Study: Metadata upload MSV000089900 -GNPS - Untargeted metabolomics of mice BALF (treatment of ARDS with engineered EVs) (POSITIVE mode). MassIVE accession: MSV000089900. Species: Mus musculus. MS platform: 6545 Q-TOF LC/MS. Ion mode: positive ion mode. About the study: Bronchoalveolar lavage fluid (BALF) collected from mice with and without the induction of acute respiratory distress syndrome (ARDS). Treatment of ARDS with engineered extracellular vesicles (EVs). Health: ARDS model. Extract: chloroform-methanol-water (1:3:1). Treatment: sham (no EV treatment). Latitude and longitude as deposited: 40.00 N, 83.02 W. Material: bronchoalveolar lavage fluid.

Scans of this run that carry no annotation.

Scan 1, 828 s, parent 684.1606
mz=131.082 rel_int=6
mz=163.100 rel_int=4
mz=371.154 rel_int=4
mz=498.146 rel_int=4
mz=521.135 rel_int=19
mz=579.143 rel_int=5
mz=594.164 rel_int=39
mz=638.155 rel_int=100
mz=639.152 rel_int=10

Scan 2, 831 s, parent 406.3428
mz=89.062 rel_int=2
mz=106.074 rel_int=1
mz=155.088 rel_int=2
mz=256.263 rel_int=6
mz=261.185 rel_int=1
mz=300.289 rel_int=31
mz=344.309 rel_int=19
mz=362.322 rel_int=2
mz=388.317 rel_int=3
mz=406.346 rel_int=100

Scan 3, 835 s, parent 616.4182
mz=230.247 rel_int=100
mz=231.252 rel_int=5

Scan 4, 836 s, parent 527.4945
mz=133.087 rel_int=7
mz=221.133 rel_int=6
mz=230.247 rel_int=28
mz=242.245 rel_int=13
mz=272.257 rel_int=6
mz=282.259 rel_int=41
mz=298.254 rel_int=36
mz=299.248 rel_int=6
mz=316.264 rel_int=35
mz=527.493 rel_int=100

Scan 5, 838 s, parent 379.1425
mz=58.062 rel_int=27
mz=84.959 rel_int=53
mz=176.985 rel_int=37
mz=242.845 rel_int=25
mz=243.249 rel_int=21
mz=271.137 rel_int=38
mz=299.257 rel_int=96
mz=317.142 rel_int=28
mz=333.134 rel_int=100
mz=346.971 rel_int=49

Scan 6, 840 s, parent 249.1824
mz=58.064 rel_int=71
mz=59.078 rel_int=27
mz=84.959 rel_int=25
mz=129.066 rel_int=45
mz=167.997 rel_int=32
mz=181.921 rel_int=50
mz=185.976 rel_int=52
mz=213.891 rel_int=33
mz=230.912 rel_int=32
mz=249.179 rel_int=100

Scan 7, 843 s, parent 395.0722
mz=110.106 rel_int=50
mz=135.082 rel_int=79
mz=237.106 rel_int=64
mz=247.039 rel_int=57
mz=251.086 rel_int=81
mz=292.257 rel_int=96
mz=317.165 rel_int=100
mz=325.072 rel_int=53
mz=377.179 rel_int=60
mz=395.075 rel_int=78

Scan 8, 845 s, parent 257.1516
mz=55.933 rel_int=66
mz=123.081 rel_int=68
mz=125.092 rel_int=77
mz=135.078 rel_int=75
mz=186.059 rel_int=81
mz=186.951 rel_int=74
mz=193.948 rel_int=67
mz=209.072 rel_int=84
mz=210.120 rel_int=79
mz=221.004 rel_int=100

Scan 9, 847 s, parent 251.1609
mz=105.068 rel_int=78
mz=168.992 rel_int=42
mz=186.912 rel_int=61
mz=186.969 rel_int=55
mz=200.998 rel_int=45
mz=203.925 rel_int=38
mz=205.045 rel_int=50
mz=233.154 rel_int=100
mz=234.200 rel_int=39
mz=251.161 rel_int=61

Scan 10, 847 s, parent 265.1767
mz=125.094 rel_int=3
mz=178.170 rel_int=2
mz=200.937 rel_int=2
mz=219.014 rel_int=2
mz=230.168 rel_int=3
mz=232.931 rel_int=5
mz=233.030 rel_int=9
mz=233.136 rel_int=7
mz=247.955 rel_int=5
mz=265.177 rel_int=100

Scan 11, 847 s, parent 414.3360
mz=105.068 rel_int=100
mz=113.057 rel_int=55
mz=175.073 rel_int=53
mz=203.108 rel_int=53
mz=207.980 rel_int=50
mz=326.074 rel_int=54
mz=334.164 rel_int=50
mz=335.320 rel_int=50
mz=352.194 rel_int=53
mz=369.380 rel_int=60

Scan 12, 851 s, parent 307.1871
mz=84.958 rel_int=1
mz=222.961 rel_int=1
mz=256.970 rel_int=1
mz=274.894 rel_int=1
mz=275.145 rel_int=1
mz=275.938 rel_int=1
mz=289.132 rel_int=1
mz=289.210 rel_int=1
mz=292.988 rel_int=1
mz=307.187 rel_int=100

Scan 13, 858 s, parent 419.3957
mz=58.040 rel_int=33
mz=119.049 rel_int=19
mz=121.062 rel_int=44
mz=149.024 rel_int=21
mz=174.145 rel_int=28
mz=179.175 rel_int=40
mz=242.243 rel_int=20
mz=243.250 rel_int=52
mz=263.159 rel_int=19
mz=419.396 rel_int=100

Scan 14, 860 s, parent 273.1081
mz=56.964 rel_int=25
mz=84.959 rel_int=31
mz=110.973 rel_int=26
mz=114.969 rel_int=100
mz=134.954 rel_int=14
mz=152.870 rel_int=19
mz=174.071 rel_int=20
mz=195.023 rel_int=30
mz=196.936 rel_int=30
mz=213.240 rel_int=14

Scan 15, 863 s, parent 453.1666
mz=83.060 rel_int=6
mz=273.083 rel_int=6
mz=288.951 rel_int=8
mz=295.097 rel_int=14
mz=331.189 rel_int=4
mz=347.217 rel_int=5
mz=351.160 rel_int=16
mz=397.162 rel_int=9
mz=407.225 rel_int=28
mz=453.164 rel_int=100

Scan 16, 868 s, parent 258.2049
mz=80.944 rel_int=10
mz=83.086 rel_int=10
mz=224.098 rel_int=14
mz=226.013 rel_int=7
mz=226.178 rel_int=19
mz=227.002 rel_int=10
mz=227.056 rel_int=8
mz=240.191 rel_int=8
mz=241.146 rel_int=9
mz=258.203 rel_int=100

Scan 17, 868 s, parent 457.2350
mz=73.064 rel_int=12
mz=119.085 rel_int=8
mz=189.033 rel_int=7
mz=235.161 rel_int=6
mz=424.809 rel_int=5
mz=438.237 rel_int=12
mz=440.210 rel_int=54
mz=441.072 rel_int=7
mz=441.210 rel_int=35
mz=457.234 rel_int=100

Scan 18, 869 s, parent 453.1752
mz=275.091 rel_int=15
mz=295.101 rel_int=51
mz=303.113 rel_int=11
mz=309.212 rel_int=12
mz=324.145 rel_int=18
mz=333.176 rel_int=11
mz=341.104 rel_int=19
mz=351.161 rel_int=100
mz=397.167 rel_int=43
mz=407.224 rel_int=94

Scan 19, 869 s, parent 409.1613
mz=163.069 rel_int=6
mz=178.118 rel_int=6
mz=195.057 rel_int=7
mz=289.105 rel_int=6
mz=296.153 rel_int=8
mz=313.872 rel_int=9
mz=377.185 rel_int=11
mz=377.228 rel_int=6
mz=398.784 rel_int=7
mz=409.161 rel_int=100

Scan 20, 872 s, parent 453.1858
mz=152.893 rel_int=4
mz=203.094 rel_int=6
mz=251.124 rel_int=3
mz=295.099 rel_int=20
mz=301.050 rel_int=4
mz=351.161 rel_int=31
mz=397.166 rel_int=19
mz=407.224 rel_int=54
mz=407.274 rel_int=4
mz=453.188 rel_int=100

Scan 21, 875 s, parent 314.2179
mz=55.054 rel_int=34
mz=69.071 rel_int=52
mz=135.082 rel_int=100
mz=136.086 rel_int=49
mz=164.117 rel_int=42
mz=194.108 rel_int=53
mz=225.047 rel_int=34
mz=226.215 rel_int=44
mz=250.905 rel_int=32
mz=297.046 rel_int=47

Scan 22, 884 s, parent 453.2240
mz=243.131 rel_int=9
mz=295.099 rel_int=61
mz=330.080 rel_int=11
mz=351.160 rel_int=64
mz=355.334 rel_int=10
mz=358.983 rel_int=9
mz=397.166 rel_int=67
mz=407.222 rel_int=66
mz=408.225 rel_int=16
mz=453.225 rel_int=100

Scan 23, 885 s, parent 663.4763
mz=57.070 rel_int=9
mz=89.058 rel_int=8
mz=101.059 rel_int=4
mz=133.083 rel_int=5
mz=474.503 rel_int=6
mz=497.380 rel_int=16
mz=498.957 rel_int=4
mz=607.691 rel_int=6
mz=660.850 rel_int=5
mz=663.478 rel_int=100

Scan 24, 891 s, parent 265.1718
mz=59.065 rel_int=74
mz=119.082 rel_int=39
mz=137.097 rel_int=32
mz=142.981 rel_int=44
mz=178.965 rel_int=56
mz=197.082 rel_int=36
mz=201.078 rel_int=100
mz=210.114 rel_int=37
mz=234.029 rel_int=35
mz=247.136 rel_int=92

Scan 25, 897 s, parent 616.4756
mz=323.143 rel_int=3
mz=359.024 rel_int=2
mz=455.335 rel_int=8
mz=469.350 rel_int=16
mz=544.259 rel_int=2
mz=584.330 rel_int=3
mz=599.455 rel_int=5
mz=607.189 rel_int=2
mz=608.123 rel_int=2
mz=616.475 rel_int=100

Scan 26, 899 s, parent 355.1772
mz=84.960 rel_int=31
mz=86.097 rel_int=19
mz=100.991 rel_int=100
mz=146.994 rel_int=96
mz=201.078 rel_int=94
mz=209.086 rel_int=28
mz=247.135 rel_int=23
mz=255.086 rel_int=85
mz=275.129 rel_int=43
mz=355.178 rel_int=66

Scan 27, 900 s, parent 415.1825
mz=119.086 rel_int=44
mz=135.116 rel_int=8
mz=315.903 rel_int=8
mz=326.133 rel_int=9
mz=351.127 rel_int=100
mz=357.141 rel_int=21
mz=369.134 rel_int=12
mz=369.384 rel_int=10
mz=383.169 rel_int=11
mz=397.217 rel_int=9

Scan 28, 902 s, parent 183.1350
mz=95.088 rel_int=53
mz=97.101 rel_int=67
mz=98.983 rel_int=51
mz=118.965 rel_int=36
mz=121.001 rel_int=82
mz=138.967 rel_int=43
mz=140.138 rel_int=100
mz=150.926 rel_int=51
mz=150.966 rel_int=100
mz=165.010 rel_int=70

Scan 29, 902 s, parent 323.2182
mz=225.182 rel_int=1
mz=227.091 rel_int=2
mz=290.963 rel_int=2
mz=291.103 rel_int=2
mz=291.192 rel_int=5
mz=291.976 rel_int=2
mz=305.211 rel_int=3
mz=305.243 rel_int=3
mz=308.007 rel_int=2
mz=323.218 rel_int=100

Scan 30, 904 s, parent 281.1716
mz=83.051 rel_int=69
mz=85.066 rel_int=60
mz=95.086 rel_int=59
mz=98.985 rel_int=56
mz=127.074 rel_int=29
mz=169.099 rel_int=53
mz=175.146 rel_int=28
mz=212.917 rel_int=100
mz=249.177 rel_int=99
mz=265.016 rel_int=35

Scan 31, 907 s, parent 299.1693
mz=84.957 rel_int=6
mz=183.091 rel_int=71
mz=184.095 rel_int=5
mz=210.080 rel_int=11
mz=211.086 rel_int=100
mz=211.146 rel_int=4
mz=238.106 rel_int=4
mz=253.131 rel_int=6

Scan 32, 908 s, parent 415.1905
mz=60.079 rel_int=7
mz=119.085 rel_int=100
mz=129.053 rel_int=6
mz=149.096 rel_int=5
mz=295.193 rel_int=19
mz=326.279 rel_int=9
mz=337.102 rel_int=4
mz=351.129 rel_int=27
mz=357.147 rel_int=8
mz=369.229 rel_int=5

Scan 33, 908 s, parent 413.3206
mz=253.173 rel_int=1
mz=307.172 rel_int=2
mz=325.117 rel_int=2
mz=368.264 rel_int=1
mz=381.187 rel_int=2
mz=382.119 rel_int=1
mz=396.005 rel_int=1
mz=396.990 rel_int=2
mz=398.069 rel_int=1
mz=413.322 rel_int=100

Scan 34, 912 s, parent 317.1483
mz=95.081 rel_int=78
mz=208.149 rel_int=92
mz=219.213 rel_int=60
mz=223.156 rel_int=87
mz=224.963 rel_int=92
mz=239.888 rel_int=74
mz=245.220 rel_int=100
mz=256.268 rel_int=76
mz=271.280 rel_int=85
mz=273.146 rel_int=62

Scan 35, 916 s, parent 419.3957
mz=55.055 rel_int=7
mz=159.117 rel_int=7
mz=243.173 rel_int=6
mz=255.227 rel_int=10
mz=256.232 rel_int=10
mz=294.202 rel_int=7
mz=339.189 rel_int=8
mz=373.024 rel_int=8
mz=387.187 rel_int=7
mz=419.396 rel_int=100

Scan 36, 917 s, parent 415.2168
mz=69.030 rel_int=5
mz=119.084 rel_int=39
mz=295.193 rel_int=100
mz=351.129 rel_int=45
mz=357.146 rel_int=9
mz=369.229 rel_int=9
mz=369.381 rel_int=6

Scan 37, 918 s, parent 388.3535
mz=89.058 rel_int=23
mz=95.085 rel_int=36
mz=135.078 rel_int=38
mz=192.141 rel_int=28
mz=193.149 rel_int=26
mz=209.129 rel_int=25
mz=227.126 rel_int=23
mz=249.885 rel_int=25
mz=255.231 rel_int=29
mz=388.353 rel_int=100

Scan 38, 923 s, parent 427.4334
mz=298.130 rel_int=2
mz=339.343 rel_int=12
mz=357.351 rel_int=3
mz=375.245 rel_int=4
mz=381.012 rel_int=2
mz=389.004 rel_int=3
mz=395.246 rel_int=5
mz=395.403 rel_int=14
mz=412.157 rel_int=3
mz=427.432 rel_int=100

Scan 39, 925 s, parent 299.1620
mz=98.981 rel_int=9
mz=171.099 rel_int=6
mz=239.137 rel_int=6
mz=262.975 rel_int=6
mz=266.886 rel_int=6
mz=267.000 rel_int=6
mz=267.125 rel_int=20
mz=281.957 rel_int=5
mz=282.273 rel_int=6
mz=299.161 rel_int=100

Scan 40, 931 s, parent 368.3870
mz=121.099 rel_int=4
mz=303.925 rel_int=1
mz=305.105 rel_int=1
mz=312.274 rel_int=1
mz=319.028 rel_int=10
mz=336.207 rel_int=2
mz=350.270 rel_int=1
mz=351.212 rel_int=3
mz=360.211 rel_int=2
mz=368.387 rel_int=100

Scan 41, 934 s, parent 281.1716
mz=57.068 rel_int=46
mz=71.049 rel_int=40
mz=71.087 rel_int=2
mz=215.096 rel_int=5
mz=243.037 rel_int=33
mz=243.119 rel_int=2
mz=246.747 rel_int=3
mz=249.141 rel_int=15
mz=281.169 rel_int=100

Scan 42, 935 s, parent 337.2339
mz=81.033 rel_int=11
mz=81.066 rel_int=14
mz=111.046 rel_int=10
mz=123.114 rel_int=10
mz=133.062 rel_int=18
mz=147.037 rel_int=11
mz=242.980 rel_int=16
mz=254.864 rel_int=11
mz=273.922 rel_int=13
mz=337.231 rel_int=100

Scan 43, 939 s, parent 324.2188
mz=69.068 rel_int=62
mz=140.144 rel_int=23
mz=149.022 rel_int=100
mz=161.987 rel_int=32
mz=204.181 rel_int=25
mz=249.853 rel_int=22
mz=261.041 rel_int=26
mz=292.194 rel_int=90
mz=303.191 rel_int=26
mz=324.222 rel_int=50

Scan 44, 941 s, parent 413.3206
mz=91.053 rel_int=3
mz=307.174 rel_int=2
mz=368.387 rel_int=5
mz=381.117 rel_int=22
mz=381.194 rel_int=2
mz=381.856 rel_int=2
mz=382.117 rel_int=6
mz=395.406 rel_int=5
mz=398.253 rel_int=1
mz=413.320 rel_int=100

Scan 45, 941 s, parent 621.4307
mz=57.069 rel_int=6
mz=109.099 rel_int=4
mz=309.199 rel_int=7
mz=310.201 rel_int=4
mz=310.234 rel_int=15
mz=335.126 rel_int=24
mz=469.351 rel_int=6
mz=511.605 rel_int=4
mz=533.288 rel_int=3
mz=621.429 rel_int=100

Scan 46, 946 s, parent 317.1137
mz=57.071 rel_int=69
mz=207.955 rel_int=8
mz=220.130 rel_int=16
mz=220.935 rel_int=15
mz=221.048 rel_int=55
mz=221.082 rel_int=6
mz=252.903 rel_int=13
mz=253.022 rel_int=100

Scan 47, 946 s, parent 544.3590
mz=205.085 rel_int=3
mz=266.205 rel_int=7
mz=266.236 rel_int=3
mz=301.140 rel_int=45
mz=302.137 rel_int=4
mz=373.171 rel_int=3
mz=404.691 rel_int=3
mz=527.457 rel_int=3
mz=535.843 rel_int=5
mz=544.358 rel_int=100

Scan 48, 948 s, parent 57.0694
mz=56.940 rel_int=45
mz=56.964 rel_int=100
mz=57.069 rel_int=47

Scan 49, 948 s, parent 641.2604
mz=57.069 rel_int=7
mz=217.051 rel_int=7
mz=261.043 rel_int=47
mz=301.141 rel_int=5
mz=363.110 rel_int=100
mz=364.110 rel_int=11

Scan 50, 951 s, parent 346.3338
mz=56.048 rel_int=6
mz=74.058 rel_int=3
mz=86.057 rel_int=2
mz=91.055 rel_int=3
mz=122.079 rel_int=7
mz=217.000 rel_int=11
mz=235.005 rel_int=2
mz=298.310 rel_int=22
mz=328.319 rel_int=2
mz=346.332 rel_int=100

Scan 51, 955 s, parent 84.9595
mz=56.940 rel_int=15
mz=56.966 rel_int=16
mz=84.959 rel_int=100

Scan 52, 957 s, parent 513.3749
mz=101.056 rel_int=50
mz=128.994 rel_int=47
mz=172.081 rel_int=48
mz=221.134 rel_int=38
mz=243.290 rel_int=39
mz=291.189 rel_int=54
mz=494.959 rel_int=52
mz=496.589 rel_int=60
mz=502.265 rel_int=49
mz=513.378 rel_int=100

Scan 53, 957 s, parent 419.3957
mz=95.082 rel_int=10
mz=133.099 rel_int=11
mz=149.021 rel_int=12
mz=171.135 rel_int=9
mz=220.162 rel_int=9
mz=260.230 rel_int=15
mz=319.226 rel_int=9
mz=387.116 rel_int=8
mz=401.367 rel_int=13
mz=419.395 rel_int=100

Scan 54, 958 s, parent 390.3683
mz=71.086 rel_int=6
mz=89.022 rel_int=2
mz=167.033 rel_int=4
mz=279.159 rel_int=6
mz=327.212 rel_int=2
mz=327.255 rel_int=2
mz=344.191 rel_int=2
mz=373.179 rel_int=2
mz=375.275 rel_int=4
mz=390.368 rel_int=100

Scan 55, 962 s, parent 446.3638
mz=71.087 rel_int=2
mz=99.114 rel_int=2
mz=141.161 rel_int=2
mz=289.173 rel_int=1
mz=347.974 rel_int=2
mz=383.146 rel_int=2
mz=397.009 rel_int=3
mz=401.252 rel_int=1
mz=429.203 rel_int=1
mz=446.365 rel_int=100

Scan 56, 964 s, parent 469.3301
mz=57.069 rel_int=12
mz=99.115 rel_int=3
mz=151.052 rel_int=4
mz=185.069 rel_int=3
mz=369.128 rel_int=4
mz=381.190 rel_int=3
mz=425.441 rel_int=3
mz=432.240 rel_int=4
mz=451.458 rel_int=4
mz=469.327 rel_int=100

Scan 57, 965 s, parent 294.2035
mz=108.081 rel_int=8
mz=112.034 rel_int=14
mz=149.023 rel_int=12
mz=158.960 rel_int=5
mz=200.990 rel_int=9
mz=247.966 rel_int=5
mz=277.220 rel_int=3
mz=294.205 rel_int=100

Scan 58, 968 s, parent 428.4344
mz=57.068 rel_int=1
mz=239.163 rel_int=1
mz=339.345 rel_int=3
mz=340.345 rel_int=6
mz=358.358 rel_int=1
mz=360.325 rel_int=1
mz=361.324 rel_int=1
mz=396.407 rel_int=6
mz=397.311 rel_int=1
mz=428.432 rel_int=100

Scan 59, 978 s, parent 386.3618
mz=191.140 rel_int=1
mz=225.181 rel_int=4
mz=257.149 rel_int=2
mz=293.193 rel_int=1
mz=298.292 rel_int=1
mz=340.891 rel_int=1
mz=347.290 rel_int=3
mz=355.108 rel_int=3
mz=369.123 rel_int=2
mz=386.361 rel_int=100

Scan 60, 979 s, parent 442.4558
mz=241.055 rel_int=5
mz=355.339 rel_int=5
mz=387.222 rel_int=6
mz=393.014 rel_int=11
mz=397.376 rel_int=5
mz=397.412 rel_int=100
mz=407.204 rel_int=7
mz=409.906 rel_int=11
mz=411.149 rel_int=7
mz=411.170 rel_int=10

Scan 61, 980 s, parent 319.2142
mz=97.102 rel_int=46
mz=137.093 rel_int=74
mz=225.860 rel_int=50
mz=255.115 rel_int=40
mz=256.995 rel_int=100
mz=257.051 rel_int=41
mz=271.283 rel_int=38
mz=287.008 rel_int=58
mz=301.211 rel_int=54
mz=302.140 rel_int=54

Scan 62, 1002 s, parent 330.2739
mz=83.086 rel_int=17
mz=121.061 rel_int=41
mz=158.067 rel_int=15
mz=163.146 rel_int=32
mz=171.932 rel_int=15
mz=208.048 rel_int=29
mz=234.956 rel_int=16
mz=266.859 rel_int=14
mz=279.903 rel_int=14
mz=330.271 rel_int=100

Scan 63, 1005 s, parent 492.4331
mz=108.077 rel_int=2
mz=419.349 rel_int=5
mz=447.343 rel_int=2
mz=459.850 rel_int=4
mz=461.339 rel_int=4
mz=469.686 rel_int=3
mz=475.296 rel_int=2
mz=475.414 rel_int=24
mz=482.251 rel_int=3
mz=492.437 rel_int=100

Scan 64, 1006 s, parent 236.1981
mz=58.064 rel_int=100

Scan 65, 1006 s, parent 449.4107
mz=236.197 rel_int=100

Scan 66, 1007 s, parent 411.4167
mz=71.083 rel_int=44
mz=82.944 rel_int=54
mz=115.053 rel_int=52
mz=159.116 rel_int=41
mz=299.275 rel_int=91
mz=332.236 rel_int=55
mz=355.339 rel_int=89
mz=356.336 rel_int=100
mz=378.997 rel_int=63
mz=394.273 rel_int=50

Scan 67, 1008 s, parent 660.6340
mz=348.285 rel_int=5
mz=447.427 rel_int=72
mz=498.382 rel_int=5
mz=499.392 rel_int=5
mz=523.059 rel_int=5
mz=660.633 rel_int=100

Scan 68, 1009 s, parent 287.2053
mz=57.071 rel_int=7
mz=89.062 rel_int=9
mz=147.113 rel_int=6
mz=159.113 rel_int=15
mz=163.146 rel_int=17
mz=222.861 rel_int=8
mz=223.153 rel_int=100
mz=224.152 rel_int=8
mz=229.193 rel_int=5
mz=256.993 rel_int=5

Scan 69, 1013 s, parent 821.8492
mz=397.415 rel_int=100
mz=398.415 rel_int=14
mz=425.445 rel_int=81

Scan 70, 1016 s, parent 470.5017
mz=58.066 rel_int=7
mz=60.081 rel_int=5
mz=98.097 rel_int=4
mz=186.220 rel_int=11
mz=214.252 rel_int=8
mz=425.444 rel_int=100

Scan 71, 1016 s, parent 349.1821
mz=80.948 rel_int=67
mz=82.945 rel_int=54
mz=113.096 rel_int=97
mz=153.128 rel_int=58
mz=197.195 rel_int=51
mz=239.129 rel_int=100
mz=249.235 rel_int=86
mz=303.157 rel_int=49
mz=311.195 rel_int=40
mz=312.992 rel_int=59

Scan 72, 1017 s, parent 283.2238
mz=83.083 rel_int=65
mz=85.099 rel_int=85
mz=95.083 rel_int=91
mz=97.026 rel_int=55
mz=121.060 rel_int=50
mz=123.108 rel_int=47
mz=145.100 rel_int=100
mz=179.984 rel_int=54
mz=186.216 rel_int=46
mz=189.166 rel_int=48

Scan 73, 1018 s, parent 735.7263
mz=193.051 rel_int=6
mz=323.338 rel_int=5
mz=338.331 rel_int=3
mz=357.327 rel_int=6
mz=397.411 rel_int=5
mz=398.413 rel_int=7
mz=425.445 rel_int=3
mz=657.325 rel_int=2
mz=667.001 rel_int=3
mz=735.725 rel_int=100

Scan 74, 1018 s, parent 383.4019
mz=83.083 rel_int=53
mz=95.083 rel_int=44
mz=186.223 rel_int=54
mz=191.141 rel_int=100
mz=205.119 rel_int=84
mz=265.875 rel_int=49
mz=305.939 rel_int=56
mz=337.204 rel_int=39
mz=339.328 rel_int=49
mz=352.174 rel_int=46

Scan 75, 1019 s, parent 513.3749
mz=59.050 rel_int=55
mz=81.035 rel_int=73
mz=172.954 rel_int=23
mz=197.115 rel_int=23
mz=239.150 rel_int=23
mz=287.066 rel_int=46
mz=421.219 rel_int=23
mz=479.336 rel_int=41
mz=481.339 rel_int=21
mz=513.368 rel_int=100

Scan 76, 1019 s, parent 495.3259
mz=184.069 rel_int=2
mz=327.200 rel_int=2
mz=462.774 rel_int=1
mz=463.149 rel_int=2
mz=472.529 rel_int=3
mz=477.353 rel_int=1
mz=477.382 rel_int=1
mz=492.905 rel_int=1
mz=495.326 rel_int=100

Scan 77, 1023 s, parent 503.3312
mz=80.056 rel_int=8
mz=133.101 rel_int=13
mz=134.101 rel_int=4
mz=171.101 rel_int=7
mz=187.092 rel_int=8
mz=288.778 rel_int=6
mz=353.197 rel_int=4
mz=362.276 rel_int=5
mz=371.274 rel_int=5
mz=486.291 rel_int=100

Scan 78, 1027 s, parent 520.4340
mz=71.086 rel_int=4
mz=138.091 rel_int=27
mz=184.072 rel_int=100
mz=383.351 rel_int=18
mz=520.431 rel_int=33

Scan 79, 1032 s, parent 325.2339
mz=57.069 rel_int=17
mz=71.083 rel_int=11
mz=191.102 rel_int=19
mz=246.988 rel_int=8
mz=279.219 rel_int=32
mz=279.279 rel_int=18
mz=279.749 rel_int=7
mz=282.313 rel_int=12
mz=309.029 rel_int=21
mz=325.232 rel_int=100

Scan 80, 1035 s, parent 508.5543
mz=57.070 rel_int=3
mz=78.982 rel_int=3
mz=85.101 rel_int=3
mz=124.974 rel_int=2
mz=194.999 rel_int=3
mz=211.216 rel_int=3
mz=223.166 rel_int=3
mz=365.265 rel_int=3
mz=492.852 rel_int=3
mz=508.554 rel_int=100

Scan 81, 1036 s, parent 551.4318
mz=104.107 rel_int=13
mz=184.072 rel_int=13
mz=295.193 rel_int=100
mz=296.197 rel_int=4
mz=551.428 rel_int=9

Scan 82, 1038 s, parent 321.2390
mz=97.099 rel_int=13
mz=125.129 rel_int=6
mz=147.117 rel_int=10
mz=209.172 rel_int=6
mz=212.910 rel_int=11
mz=258.986 rel_int=29
mz=279.146 rel_int=13
mz=289.126 rel_int=25
mz=289.150 rel_int=15
mz=321.238 rel_int=100

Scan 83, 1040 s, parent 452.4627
mz=57.068 rel_int=1
mz=171.099 rel_int=2
mz=221.132 rel_int=2
mz=239.148 rel_int=2
mz=284.182 rel_int=1
mz=321.107 rel_int=1
mz=381.305 rel_int=1
mz=420.366 rel_int=2
mz=421.043 rel_int=2
mz=452.462 rel_int=100

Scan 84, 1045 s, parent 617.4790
mz=57.071 rel_int=7
mz=85.102 rel_int=6
mz=113.096 rel_int=13
mz=128.114 rel_int=5
mz=343.246 rel_int=6
mz=363.336 rel_int=11
mz=455.332 rel_int=14
mz=456.338 rel_int=45
mz=469.351 rel_int=23
mz=470.355 rel_int=100

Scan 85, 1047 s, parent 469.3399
mz=57.071 rel_int=1
mz=58.063 rel_int=1
mz=247.238 rel_int=1
mz=300.274 rel_int=2
mz=438.236 rel_int=1
mz=452.359 rel_int=1
mz=469.342 rel_int=100

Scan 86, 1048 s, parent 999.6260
mz=363.334 rel_int=14
mz=659.284 rel_int=100
mz=660.286 rel_int=11

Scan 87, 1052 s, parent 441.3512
mz=157.102 rel_int=6
mz=315.243 rel_int=5
mz=329.284 rel_int=5
mz=353.316 rel_int=6
mz=409.265 rel_int=6
mz=409.327 rel_int=53
mz=409.424 rel_int=6
mz=410.323 rel_int=5
mz=427.341 rel_int=5
mz=441.345 rel_int=100

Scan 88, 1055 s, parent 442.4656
mz=186.222 rel_int=6
mz=397.413 rel_int=100
mz=398.415 rel_int=5
mz=424.431 rel_int=7

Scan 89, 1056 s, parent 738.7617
mz=80.949 rel_int=4
mz=186.220 rel_int=10
mz=193.052 rel_int=5
mz=341.352 rel_int=79
mz=342.353 rel_int=59
mz=397.413 rel_int=76
mz=398.419 rel_int=100

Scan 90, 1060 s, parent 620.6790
mz=57.069 rel_int=1
mz=127.113 rel_int=1
mz=184.073 rel_int=2
mz=233.146 rel_int=1
mz=306.225 rel_int=1
mz=420.394 rel_int=2
mz=469.357 rel_int=2
mz=491.331 rel_int=2
mz=508.260 rel_int=1
mz=620.678 rel_int=100

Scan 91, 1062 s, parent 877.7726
mz=133.084 rel_int=4
mz=419.393 rel_int=8
mz=481.366 rel_int=100
mz=482.367 rel_int=8
mz=877.770 rel_int=48

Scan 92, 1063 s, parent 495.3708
mz=267.161 rel_int=3
mz=332.989 rel_int=2
mz=407.282 rel_int=2
mz=463.843 rel_int=2
mz=464.472 rel_int=1
mz=492.838 rel_int=2
mz=495.371 rel_int=100

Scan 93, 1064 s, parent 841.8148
mz=419.396 rel_int=53
mz=420.393 rel_int=5
mz=445.411 rel_int=100
mz=446.416 rel_int=11

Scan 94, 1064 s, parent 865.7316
mz=419.396 rel_int=20
mz=469.327 rel_int=100
mz=470.333 rel_int=14
mz=484.360 rel_int=4

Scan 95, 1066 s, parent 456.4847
mz=60.080 rel_int=100
mz=146.082 rel_int=4
mz=186.222 rel_int=5
mz=397.414 rel_int=46
mz=424.429 rel_int=6
mz=438.415 rel_int=7

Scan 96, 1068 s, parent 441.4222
mz=125.134 rel_int=1
mz=245.080 rel_int=1
mz=351.198 rel_int=2
mz=397.413 rel_int=18
mz=409.242 rel_int=1
mz=409.417 rel_int=3
mz=424.893 rel_int=2
mz=425.261 rel_int=1
mz=431.866 rel_int=1
mz=441.423 rel_int=100

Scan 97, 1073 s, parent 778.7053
mz=184.071 rel_int=6
mz=381.297 rel_int=17
mz=382.297 rel_int=19
mz=419.395 rel_int=69
mz=420.399 rel_int=100
mz=469.326 rel_int=22
mz=469.361 rel_int=16
mz=689.275 rel_int=4
mz=713.382 rel_int=4

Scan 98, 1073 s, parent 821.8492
mz=131.164 rel_int=5
mz=397.415 rel_int=93
mz=398.417 rel_int=7
mz=424.430 rel_int=5
mz=425.445 rel_int=100
mz=426.444 rel_int=14
mz=481.371 rel_int=5
mz=659.940 rel_int=6

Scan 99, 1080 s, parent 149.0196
mz=84.959 rel_int=35
mz=116.986 rel_int=100
mz=149.016 rel_int=10

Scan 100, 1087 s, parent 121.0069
mz=56.942 rel_int=10
mz=59.007 rel_int=54
mz=62.982 rel_int=24
mz=72.986 rel_int=17
mz=84.960 rel_int=9
mz=88.906 rel_int=9
mz=88.951 rel_int=100
mz=89.017 rel_int=13
mz=90.995 rel_int=14
mz=103.095 rel_int=9

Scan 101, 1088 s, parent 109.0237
mz=76.928 rel_int=57
mz=76.994 rel_int=2
mz=79.013 rel_int=40
mz=84.960 rel_int=7
mz=89.019 rel_int=3
mz=92.993 rel_int=8
mz=109.023 rel_int=100

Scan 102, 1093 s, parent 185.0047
mz=84.959 rel_int=16
mz=126.978 rel_int=13
mz=135.016 rel_int=13
mz=152.947 rel_int=30
mz=152.976 rel_int=30
mz=153.031 rel_int=66
mz=166.995 rel_int=30
mz=167.048 rel_int=20
mz=168.948 rel_int=13
mz=185.006 rel_int=100

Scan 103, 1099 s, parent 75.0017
mz=56.942 rel_int=7
mz=75.001 rel_int=100

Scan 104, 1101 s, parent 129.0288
mz=79.013 rel_int=2
mz=83.009 rel_int=4
mz=84.959 rel_int=9
mz=96.937 rel_int=2
mz=97.003 rel_int=27
mz=100.932 rel_int=29
mz=109.023 rel_int=1
mz=111.076 rel_int=5
mz=114.947 rel_int=3
mz=129.029 rel_int=100

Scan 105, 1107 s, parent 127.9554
mz=55.053 rel_int=15
mz=95.011 rel_int=14
mz=96.934 rel_int=18
mz=99.935 rel_int=10
mz=99.968 rel_int=15
mz=99.986 rel_int=24
mz=110.029 rel_int=8
mz=114.940 rel_int=20
mz=118.947 rel_int=10
mz=127.955 rel_int=100

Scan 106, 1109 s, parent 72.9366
mz=50.988 rel_int=22
mz=58.968 rel_int=21
mz=63.001 rel_int=7
mz=63.985 rel_int=22
mz=72.938 rel_int=100

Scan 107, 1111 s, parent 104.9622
mz=60.953 rel_int=4
mz=68.981 rel_int=3
mz=72.938 rel_int=11
mz=75.012 rel_int=5
mz=76.999 rel_int=69
mz=86.952 rel_int=15
mz=104.963 rel_int=100

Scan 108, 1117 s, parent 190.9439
mz=84.958 rel_int=79
mz=114.966 rel_int=43
mz=114.986 rel_int=29
mz=126.944 rel_int=33
mz=128.944 rel_int=100
mz=133.006 rel_int=77
mz=141.943 rel_int=52
mz=146.960 rel_int=47
mz=148.116 rel_int=37
mz=172.933 rel_int=91

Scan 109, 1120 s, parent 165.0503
mz=56.942 rel_int=38
mz=86.952 rel_int=67
mz=88.968 rel_int=100
mz=100.931 rel_int=82
mz=101.007 rel_int=15
mz=103.013 rel_int=35
mz=117.029 rel_int=21
mz=132.903 rel_int=22
mz=133.022 rel_int=16
mz=146.959 rel_int=9

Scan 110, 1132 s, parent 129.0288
mz=72.936 rel_int=3
mz=74.952 rel_int=2
mz=84.959 rel_int=2
mz=85.024 rel_int=4
mz=90.946 rel_int=6
mz=97.003 rel_int=20
mz=100.931 rel_int=43
mz=101.061 rel_int=2
mz=109.021 rel_int=5
mz=129.029 rel_int=100

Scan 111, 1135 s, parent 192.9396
mz=60.985 rel_int=9
mz=84.960 rel_int=100
mz=103.011 rel_int=8
mz=128.955 rel_int=12
mz=128.965 rel_int=8
mz=131.009 rel_int=13
mz=148.966 rel_int=10
mz=158.924 rel_int=7
mz=174.930 rel_int=10
mz=174.964 rel_int=9

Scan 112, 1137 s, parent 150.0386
mz=84.960 rel_int=26
mz=102.948 rel_int=36
mz=104.963 rel_int=43
mz=116.985 rel_int=56
mz=117.971 rel_int=89
mz=117.989 rel_int=48
mz=119.951 rel_int=38
mz=119.986 rel_int=98
mz=131.949 rel_int=26
mz=150.039 rel_int=100

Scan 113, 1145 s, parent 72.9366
mz=55.053 rel_int=11
mz=55.932 rel_int=16
mz=56.098 rel_int=2
mz=56.964 rel_int=9
mz=58.970 rel_int=30
mz=60.985 rel_int=19
mz=72.938 rel_int=100

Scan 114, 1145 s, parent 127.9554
mz=56.939 rel_int=5
mz=71.927 rel_int=15
mz=74.951 rel_int=6
mz=81.952 rel_int=44
mz=84.960 rel_int=34
mz=95.008 rel_int=46
mz=96.935 rel_int=10
mz=98.955 rel_int=5
mz=109.022 rel_int=8
mz=127.954 rel_int=100

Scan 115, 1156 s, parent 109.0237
mz=76.928 rel_int=10
mz=76.999 rel_int=6
mz=79.013 rel_int=78
mz=86.967 rel_int=10
mz=90.903 rel_int=5
mz=90.979 rel_int=13
mz=95.006 rel_int=4
mz=101.010 rel_int=7
mz=107.008 rel_int=18
mz=109.023 rel_int=100

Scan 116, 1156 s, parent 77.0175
mz=52.969 rel_int=29
mz=58.952 rel_int=6
mz=75.002 rel_int=77
mz=77.018 rel_int=100

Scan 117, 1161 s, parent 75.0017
mz=63.001 rel_int=8
mz=75.002 rel_int=100

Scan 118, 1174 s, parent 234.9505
mz=84.959 rel_int=84
mz=128.942 rel_int=33
mz=136.933 rel_int=41
mz=153.960 rel_int=62
mz=170.974 rel_int=39
mz=173.009 rel_int=39
mz=174.943 rel_int=34
mz=198.929 rel_int=100
mz=200.900 rel_int=37
mz=216.938 rel_int=95
